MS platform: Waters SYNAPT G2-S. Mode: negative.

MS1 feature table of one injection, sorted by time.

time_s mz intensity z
47 249.061 3.5e3 -
47 287.076 3.4e3 -
47 275.077 3.3e3 -
47 383.118 3.3e3 -
47 296.078 3.2e3 -
47 293.087 3.2e3 -
47 402.134 3.0e3 -
47 367.104 3.0e3 -
47 324.108 3.0e3 -
47 172.062 3.0e3 -
47 263.023 3.0e3 -
47 238.074 3.0e3 -
47 201.040 3.0e3 -
47 250.073 2.9e3 -
47 233.067 2.9e3 -
47 253.073 2.8e3 -
47 242.067 2.8e3 -
47 295.083 2.8e3 -
47 195.032 2.7e3 -
47 259.082 2.7e3 -
47 227.056 2.7e3 -
47 224.058 2.7e3 -
47 363.090 2.6e3 -
47 215.056 2.6e3 -
47 139.040 2.6e3 -
47 326.090 2.5e3 -
47 256.083 2.5e3 -
47 274.093 2.4e3 -
47 251.024 2.4e3 -
47 197.046 2.4e3 -
47 327.108 2.4e3 -
47 345.099 2.3e3 -
47 96.960 2.3e3 -
47 266.069 2.2e3 -
47 142.051 2.1e3 -
47 240.054 2.1e3 -
47 173.046 2.0e3 -
47 232.083 2.0e3 -
47 289.054 2.0e3 -
47 300.109 1.9e3 -
47 593.191 1.9e3 -
47 154.051 1.9e3 -
47 312.109 1.8e3 -
47 310.093 1.8e3 -
47 297.061 1.8e3 -
47 375.071 1.7e3 -
47 288.109 1.5e3 -
48 327.052 7.6e3 -
48 199.062 3.9e3 -
48 190.051 2.5e3 -
48 160.040 2.4e3 -
48 269.085 1.2e3 -
49 89.025 8.3e3 -
49 180.066 6.0e3 -
50 409.095 6.9e3 -
50 156.029 1.8e3 -
50 159.078 1.1e3 -
50 114.057 9.2e2 -
51 116.072 5.6e3 -
51 388.021 1.7e3 -
51 238.932 1.2e3 -
51 134.047 1.1e3 -
52 320.034 2.6e3 -
53 400.909 6.7e3 1
53 264.934 5.0e3 -
53 620.844 4.6e3 1
53 688.831 3.5e3 1
53 157.012 3.2e3 -
53 292.987 2.8e3 1
53 636.819 2.7e3 -
53 416.883 2.5e3 -
53 588.896 2.4e3 -
53 568.831 2.2e3 -
53 924.739 1.9e3 -
53 1060.713 1.8e3 -
53 740.843 1.7e3 -
53 1044.738 1.5e3 -
53 500.843 1.4e3 -
53 720.778 1.3e3 -
53 872.726 1.2e3 -
53 360.974 1.1e3 -
53 652.792 1.1e3 -
53 804.740 1.0e3 -
53 1008.701 9.5e2 -
54 332.921 8.7e3 -
54 468.896 7.8e3 1
54 452.922 6.8e3 1
54 536.883 5.9e3 1
54 604.870 4.6e3 -
54 552.857 4.6e3 -
54 484.870 4.3e3 -
54 520.909 3.5e3 1
54 772.793 3.2e3 1
54 704.805 3.1e3 -
54 756.818 3.0e3 -
54 840.780 2.9e3 -
54 824.805 2.5e3 -
54 672.856 2.5e3 -
54 908.765 2.4e3 -
54 856.753 2.4e3 -
